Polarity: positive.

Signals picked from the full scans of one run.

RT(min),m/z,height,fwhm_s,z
8.96,169.981,2.1e1,13,-
8.99,100.509,2.6e1,63,-
9.00,184.984,2.1e1,6,-
9.00,117.954,1.4e1,4,-
9.01,111.522,2.1e1,9,-
9.03,154.998,2.9e1,12,-
9.03,100.512,1.9e1,6,-
9.03,258.888,1.3e1,4,-
9.03,112.522,1.0e1,4,-
9.07,113.018,1.1e1,4,-
9.08,122.071,1.6e1,6,-
9.09,425.137,4.9e1,2,1
9.09,366.047,4.6e1,3,-
9.11,234.054,1.0e1,4,-
9.12,828.277,4.6e1,4,-
9.12,724.226,4.3e1,3,1
9.12,323.045,2.7e1,6,-
9.12,201.006,1.8e1,5,-
9.12,127.042,1.7e1,3,-
9.12,163.081,1.6e1,4,-
9.12,442.111,1.4e1,3,-
9.12,482.107,1.3e1,4,-
9.12,249.032,1.1e1,4,-
9.12,607.226,1.1e1,3,-
9.13,487.114,6.0e1,6,1
9.13,410.178,5.3e1,4,-
9.13,147.070,4.4e1,4,-
9.13,490.247,3.0e1,4,-
9.13,263.097,2.8e1,4,-
9.13,468.244,2.4e1,4,-
9.13,111.987,1.6e1,5,-
9.14,321.050,2.8e1,5,-
9.14,102.094,1.9e1,19,-
9.14,811.307,1.6e1,4,1
9.14,222.056,1.5e1,7,-
9.14,171.992,1.3e1,8,-
9.15,169.977,2.0e1,5,-
9.15,491.097,1.6e1,7,-
9.17,288.291,2.4e1,3,-
9.17,140.996,1.5e1,3,-
